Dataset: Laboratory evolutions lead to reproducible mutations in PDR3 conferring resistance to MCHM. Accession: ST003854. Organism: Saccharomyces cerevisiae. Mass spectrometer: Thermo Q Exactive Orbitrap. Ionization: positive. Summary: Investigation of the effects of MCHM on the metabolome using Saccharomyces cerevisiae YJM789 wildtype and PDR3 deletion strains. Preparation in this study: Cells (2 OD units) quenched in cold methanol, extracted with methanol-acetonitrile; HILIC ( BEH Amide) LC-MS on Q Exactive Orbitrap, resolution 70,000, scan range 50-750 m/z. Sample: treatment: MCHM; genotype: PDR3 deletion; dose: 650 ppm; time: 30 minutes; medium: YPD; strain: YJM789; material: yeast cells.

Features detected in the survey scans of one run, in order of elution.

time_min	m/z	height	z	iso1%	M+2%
3.73	378.175	2.7e5	-	-	-
3.73	160.965	1.5e5	-	-	-
3.73	503.563	1.4e5	3	70	-
3.73	168.123	7.7e4	-	-	-
3.74	115.076	5.4e5	-	-	-
3.74	306.192	3.1e5	-	-	-
3.74	283.152	2.6e5	-	-	-
3.74	251.960	1.5e5	-	-	-
3.74	170.981	1.1e5	-	-	-
3.74	172.994	7.4e4	-	-	-
3.75	246.398	3.2e5	-	-	-
3.75	328.195	1.9e5	-	-	-
3.75	211.128	1.5e5	-	-	-
3.75	190.999	1.4e5	-	-	-
3.75	248.148	1.3e5	-	-	-
3.75	177.967	1.3e5	-	-	-
3.75	290.160	1.2e5	-	-	-
3.75	248.186	9.5e4	-	-	-
3.77	90.009	2.7e5	-	-	-
3.77	120.081	9.7e4	-	-	-
3.77	159.962	9.0e4	-	-	-
3.77	143.034	9.0e4	-	-	-
3.77	83.083	8.1e4	-	-	-
3.77	177.986	7.8e4	-	-	-
3.77	72.938	7.3e4	-	-	-
3.78	94.547	5.4e5	-	-	-
3.78	285.457	4.7e5	2	21	-
3.78	83.068	2.0e5	-	-	-
3.78	165.994	8.8e4	-	-	-
3.78	223.064	7.8e4	-	-	-
3.78	225.988	7.4e4	-	-	-
3.78	183.982	5.9e4	-	-	-
3.79	162.998	1.1e6	-	-	-
3.79	125.530	9.7e5	-	-	-
3.79	130.967	4.0e5	-	-	-
3.79	181.978	3.3e5	-	-	-
3.79	126.972	2.6e5	-	-	-
3.79	278.197	2.1e5	-	-	-
3.79	193.007	1.5e5	-	-	-
3.79	246.648	1.2e5	-	-	-
3.79	166.955	1.2e5	-	-	-
3.79	163.998	9.5e4	-	-	-
3.79	111.036	9.3e4	-	-	-
3.79	141.114	8.4e4	-	-	-
3.81	261.170	1.3e6	-	-	-
3.81	167.999	1.2e6	-	-	-
3.81	116.525	9.5e5	-	-	-
3.81	186.957	9.2e5	-	-	-
3.81	165.983	5.6e5	-	-	-
3.81	213.149	5.1e5	1	14	-
3.81	139.982	3.4e5	-	-	-
3.81	140.952	3.1e5	-	-	-
3.81	169.998	2.6e5	-	-	-
3.81	251.950	2.1e5	-	-	-
3.81	153.011	2.0e5	-	-	-
3.81	172.997	1.6e5	-	-	-
3.81	168.999	1.6e5	-	-	-
3.81	205.962	1.3e5	-	-	-
3.81	170.985	1.2e5	-	-	-
3.81	204.025	1.2e5	-	-	-
3.81	126.030	1.1e5	-	-	-
3.81	117.935	1.1e5	-	-	-
3.81	108.023	9.5e4	-	-	-
3.81	217.004	9.4e4	-	-	-
3.82	105.043	1.9e6	-	-	-
3.82	233.175	1.3e6	-	-	-
3.82	130.008	5.0e5	-	-	-
3.82	137.038	3.6e5	-	-	-
3.82	264.967	1.6e5	-	-	-
3.82	304.892	1.5e5	-	-	-
3.82	205.025	1.5e5	-	-	-
3.82	279.954	1.3e5	-	-	-
3.82	161.003	1.3e5	-	-	-
3.82	122.082	1.0e5	-	-	-
3.82	182.004	7.9e4	-	-	-
3.82	265.975	7.7e4	-	-	-
3.82	95.546	7.6e4	-	-	-
3.83	190.993	6.7e5	-	-	-
3.83	102.014	2.0e5	-	-	-
3.83	153.501	1.7e5	-	-	-
3.83	118.526	1.1e5	-	-	-
3.83	177.977	9.1e4	-	-	-
3.83	197.012	9.0e4	-	-	-
3.85	112.019	2.1e6	-	-	-
3.85	218.994	4.8e5	-	-	-
3.85	90.009	3.3e5	-	-	-
3.85	132.036	2.5e5	-	-	-
3.85	112.520	1.9e5	-	-	-
3.85	166.991	1.3e5	-	-	-
3.85	192.003	1.1e5	-	-	-
3.85	279.007	1.0e5	-	-	-
3.85	229.144	1.0e5	-	-	-
3.85	194.022	9.1e4	-	-	-
3.85	170.470	9.0e4	-	-	-
3.85	188.998	7.8e4	-	-	-
3.85	180.022	6.8e4	-	-	-
3.86	143.040	2.1e6	1	5	-
3.86	130.534	2.1e6	-	-	-
3.86	199.030	1.0e6	1	8	-
3.86	227.983	1.0e6	1	7	-
3.86	171.035	6.6e5	-	-	-
3.86	262.173	2.3e5	-	-	-
3.86	294.462	1.8e5	-	-	-
3.86	253.963	1.6e5	-	-	-
3.86	315.657	1.4e5	-	-	-
3.86	247.944	1.2e5	-	-	-
3.86	505.863	1.1e5	-	-	-
3.86	425.214	1.1e5	-	-	-
3.86	246.659	1.0e5	-	-	-
3.86	96.961	9.8e4	-	-	-
3.86	253.953	9.4e4	-	-	-
3.86	209.999	9.3e4	-	-	-
3.86	117.028	8.9e4	-	-	-
3.86	62.046	7.0e4	-	-	-
3.87	197.993	5.3e5	-	-	-
3.87	94.547	4.3e5	-	-	-
3.87	162.046	3.2e5	-	-	-
3.87	276.181	2.9e5	-	-	-
3.87	90.009	2.9e5	-	-	-
3.87	275.974	2.6e5	-	-	-
3.87	110.025	2.4e5	-	-	-
3.87	315.406	2.2e5	-	-	-
3.87	90.092	2.1e5	-	-	-
3.87	162.002	1.4e5	-	-	-
3.87	289.165	1.4e5	-	-	-
3.87	420.206	1.0e5	-	-	-
3.87	181.052	8.7e4	-	-	-
3.89	170.022	1.4e6	-	-	-
3.89	110.024	2.3e5	-	-	-
3.89	209.946	1.9e5	-	-	-
3.89	202.510	1.7e5	-	-	-
3.89	281.136	1.6e5	-	-	-
3.89	328.916	1.5e5	-	-	-
3.89	211.004	1.4e5	-	-	-
3.89	276.897	1.3e5	-	-	-
3.89	261.491	1.2e5	-	-	-
3.89	199.996	1.1e5	-	-	-
3.89	111.024	1.1e5	-	-	-
3.89	299.913	9.9e4	-	-	-
3.89	172.989	9.7e4	-	-	-
3.89	217.999	9.5e4	-	-	-
3.89	142.087	7.4e4	-	-	-
3.90	193.504	9.8e4	-	-	-
3.90	75.056	9.2e4	-	-	-
3.90	181.040	8.5e4	-	-	-
3.90	199.976	7.5e4	-	-	-
3.92	185.118	5.7e4	-	-	-
3.93	194.118	5.2e5	-	-	-
3.93	243.018	2.2e5	-	-	-
3.93	134.081	2.1e5	-	-	-
3.93	342.190	1.6e5	-	-	-
3.93	246.989	1.5e5	-	-	-
3.93	196.155	8.5e4	-	-	-
3.93	227.128	7.5e4	-	-	-
3.93	90.977	6.3e4	-	-	-
3.94	62.038	5.1e5	-	-	-
3.94	354.717	3.5e5	2	34	-
3.94	234.178	2.0e5	-	-	-
3.94	100.076	1.2e5	-	-	-
3.94	569.381	1.2e5	-	-	-
3.94	247.154	8.5e4	-	-	-
3.94	275.185	7.4e4	-	-	-
3.94	103.956	6.4e4	-	-	-
3.96	547.400	9.4e5	1	39	-
3.96	178.123	6.1e5	-	-	-
3.96	85.068	1.4e5	-	-	-
3.96	96.045	8.5e4	-	-	-
3.97	205.017	1.1e5	-	-	-
3.97	157.061	6.5e4	-	-	-
3.97	127.087	6.4e4	-	-	-
3.97	186.076	6.1e4	-	-	-
3.97	140.082	6.0e4	-	-	-
3.97	537.535	5.9e4	-	-	-
3.97	145.097	5.8e4	-	-	-
3.97	156.102	5.4e4	-	-	-
3.97	152.071	5.1e4	-	-	-
3.98	101.072	1.5e6	-	-	-
3.98	83.072	2.6e5	-	-	-
3.98	61.048	2.0e5	-	-	-
3.98	83.039	1.3e5	-	-	-
3.98	103.064	7.7e4	-	-	-
4.00	138.092	7.7e4	-	-	-
4.00	141.066	6.1e4	-	-	-
4.00	182.191	5.2e4	-	-	-
4.01	142.050	6.9e4	-	-	-
4.01	150.059	6.4e4	-	-	-
4.01	142.939	5.6e4	-	-	-
4.02	84.058	1.4e6	1	6	-
4.02	97.077	2.8e5	-	-	-
4.02	392.288	8.6e4	-	-	-
4.02	117.066	7.0e4	-	-	-
4.02	681.483	6.5e4	-	-	-
4.02	139.050	6.5e4	-	-	-
4.02	143.082	6.4e4	-	-	-
4.02	182.082	6.4e4	-	-	-
4.02	200.201	5.4e4	-	-	-
4.02	127.112	5.0e4	-	-	-
4.02	175.108	5.0e4	-	-	-
4.04	199.170	8.4e4	-	-	-
4.04	743.243	6.9e4	-	-	-
4.04	247.177	5.5e4	-	-	-
4.04	338.217	5.1e4	-	-	-
4.05	171.077	1.5e5	-	-	-
4.05	403.233	7.7e4	-	-	-
4.05	375.238	6.7e4	-	-	-
4.05	204.087	6.4e4	-	-	-
4.05	127.051	5.8e4	-	-	-
4.05	138.055	5.5e4	-	-	-
4.05	174.954	5.5e4	-	-	-
4.05	140.046	4.9e4	-	-	-
4.05	179.127	4.7e4	-	-	-
4.06	83.064	1.0e6	-	-	-
4.06	83.072	2.7e5	-	-	-
4.06	279.159	8.4e4	-	-	-
4.06	131.054	7.8e4	-	-	-
4.06	446.254	6.9e4	-	-	-
4.06	158.081	5.5e4	-	-	-
4.06	255.196	4.9e4	-	-	-
4.06	292.176	4.8e4	-	-	-
4.06	225.112	3.5e4	-	-	-
4.08	101.072	2.4e6	-	-	-
4.08	223.118	6.0e4	-	-	-
4.08	129.128	6.0e4	-	-	-
4.08	197.154	5.7e4	-	-	-
4.08	257.138	5.5e4	-	-	-
4.08	75.064	4.7e4	-	-	-
4.09	275.258	1.7e5	-	-	-
4.09	149.064	6.9e4	-	-	-
4.09	369.226	5.4e4	-	-	-
4.09	299.258	4.7e4	-	-	-
4.10	85.068	1.2e5	-	-	-
4.10	347.243	8.6e4	-	-	-
4.10	191.164	6.4e4	-	-	-
4.10	83.086	5.5e4	-	-	-
4.10	419.316	5.4e4	-	-	-
4.12	177.135	4.6e4	-	-	-
4.13	369.352	2.4e5	1	33	-
4.13	523.325	6.1e4	-	-	-
4.14	373.186	3.2e5	1	26	-
4.14	345.154	9.7e4	-	-	-
4.14	305.137	6.7e4	-	-	-
4.14	237.149	6.4e4	-	-	-
4.14	711.392	5.1e4	-	-	-
4.14	213.112	4.7e4	-	-	-
4.16	285.133	1.4e5	-	-	-
4.16	245.137	7.4e4	-	-	-
4.16	295.152	5.9e4	-	-	-
4.16	195.138	5.7e4	-	-	-
4.16	285.170	4.2e4	-	-	-
4.16	565.567	4.1e4	-	-	-
4.17	303.144	1.5e5	-	-	-
4.17	303.290	6.3e4	-	-	-
4.17	745.364	5.3e4	-	-	-
4.17	131.071	4.9e4	-	-	-
4.17	239.128	4.6e4	-	-	-
4.17	382.244	3.8e4	-	-	-
4.18	83.059	7.5e5	-	-	-
4.18	400.254	4.9e4	-	-	-
4.18	200.201	4.4e4	-	-	-
4.20	90.977	1.2e5	-	-	-
4.20	332.194	9.8e4	-	-	-
4.20	195.102	6.5e4	-	-	-
4.20	57.070	5.1e4	-	-	-
4.21	233.079	7.9e4	-	-	-
4.21	57.070	6.2e4	-	-	-
4.21	239.164	4.9e4	-	-	-
4.22	83.065	3.5e5	-	-	-
4.22	209.154	4.8e4	-	-	-
4.24	284.295	5.8e4	-	-	-
4.24	169.123	5.0e4	-	-	-
4.24	151.112	5.0e4	-	-	-
4.24	286.201	4.6e4	-	-	-
4.25	89.072	1.1e5	-	-	-
4.26	269.176	7.1e4	-	-	-
4.26	241.144	6.7e4	-	-	-
4.26	111.081	5.3e4	-	-	-
4.28	312.166	5.9e4	-	-	-
4.28	322.186	5.5e4	-	-	-
4.28	119.086	5.3e4	-	-	-
4.28	424.254	5.1e4	-	-	-
4.28	282.191	5.0e4	-	-	-
4.28	95.025	4.5e4	-	-	-
4.29	312.239	7.7e4	-	-	-
4.29	133.106	7.1e4	-	-	-
4.29	67.030	4.6e4	-	-	-
4.30	247.177	5.9e4	-	-	-
4.32	114.074	8.1e4	-	-	-
4.32	224.186	5.8e4	-	-	-
4.32	366.212	5.1e4	-	-	-
4.32	314.269	4.9e4	-	-	-
4.34	265.112	3.4e5	-	-	-
4.34	118.082	7.4e4	-	-	-
4.34	137.046	6.6e4	-	-	-
4.36	399.272	5.6e4	-	-	-
4.37	145.097	5.3e4	-	-	-
4.37	291.253	5.2e4	-	-	-
4.38	118.083	6.2e4	-	-	-
4.38	104.071	5.6e4	-	-	-
4.40	133.060	2.4e5	-	-	-
4.40	258.110	1.0e5	-	-	-
4.40	258.900	7.3e4	-	-	-
4.40	329.195	5.7e4	-	-	-
4.40	60.047	5.7e4	-	-	-
4.40	409.184	5.6e4	-	-	-
4.40	364.270	5.6e4	-	-	-
4.40	183.124	5.0e4	-	-	-
4.41	158.041	7.7e4	-	-	-
4.41	270.192	5.8e4	-	-	-
4.41	181.145	5.1e4	-	-	-
4.42	61.049	1.7e5	-	-	-
4.42	446.254	6.2e4	-	-	-
4.42	59.050	5.1e4	-	-	-
4.44	80.994	8.0e4	-	-	-
4.44	556.442	6.8e4	-	-	-
4.44	123.092	6.5e4	-	-	-
4.44	127.051	5.4e4	-	-	-
4.44	209.103	5.0e4	-	-	-
4.45	454.301	6.3e4	-	-	-
4.45	384.347	5.9e4	-	-	-
4.45	492.317	5.3e4	-	-	-
4.46	241.144	5.3e4	-	-	-
4.48	60.046	9.4e4	-	-	-
4.48	226.180	6.4e4	-	-	-
4.48	195.138	6.0e4	-	-	-
4.48	344.207	5.9e4	-	-	-
4.48	75.056	5.2e4	-	-	-
4.48	169.170	5.0e4	-	-	-
4.50	408.296	4.7e4	-	-	-
4.52	136.087	5.4e4	-	-	-
4.53	113.084	6.4e4	-	-	-
4.53	423.351	4.8e4	-	-	-
4.54	480.280	6.3e4	-	-	-
4.54	338.317	5.5e4	-	-	-
4.54	57.071	5.5e4	-	-	-
4.56	382.244	6.8e4	-	-	-
4.57	59.050	5.1e4	-	-	-
4.58	155.155	8.5e4	-	-	-
4.58	322.186	5.7e4	-	-	-
4.58	364.197	5.5e4	-	-	-
4.58	286.202	5.2e4	-	-	-
4.60	338.218	6.5e4	-	-	-
4.60	421.263	5.8e4	-	-	-
4.60	392.301	5.6e4	-	-	-
4.61	398.239	6.2e4	-	-	-
4.61	137.046	5.5e4	-	-	-
4.62	139.112	7.1e4	-	-	-
4.62	334.338	6.4e4	-	-	-
4.62	291.253	6.1e4	-	-	-
4.62	469.393	5.4e4	-	-	-
4.62	156.139	5.1e4	-	-	-
4.64	450.379	6.5e4	-	-	-
4.64	209.139	6.3e4	-	-	-
4.64	404.337	6.1e4	-	-	-
4.64	139.123	5.9e4	-	-	-
4.64	89.060	5.7e4	-	-	-
4.65	274.873	7.6e4	-	-	-
4.65	125.108	6.9e4	-	-	-
4.66	506.296	5.7e4	-	-	-
4.66	142.123	5.1e4	-	-	-
4.68	256.264	6.9e4	-	-	-
4.68	344.243	6.4e4	-	-	-
4.70	211.133	5.9e4	-	-	-
4.70	452.322	4.9e4	-	-	-
4.72	338.317	5.5e4	-	-	-
4.76	160.133	7.3e4	-	-	-
4.76	364.270	6.4e4	-	-	-
4.77	123.092	6.0e4	-	-	-
4.77	480.281	5.8e4	-	-	-
4.77	614.483	5.2e4	-	-	-
4.78	454.302	5.8e4	-	-	-
4.78	534.328	5.6e4	-	-	-
4.78	275.278	5.5e4	-	-	-
4.81	244.227	5.6e4	-	-	-
4.81	226.180	5.5e4	-	-	-
4.82	145.097	5.4e4	-	-	-
4.82	240.152	5.4e4	-	-	-
4.82	101.068	5.0e4	-	-	-
4.84	318.228	7.7e4	-	-	-
4.85	102.131	9.3e4	-	-	-
4.85	274.874	6.5e4	-	-	-
4.85	537.536	5.2e4	-	-	-
4.88	351.294	5.3e4	-	-	-
4.96	159.124	6.7e4	-	-	-
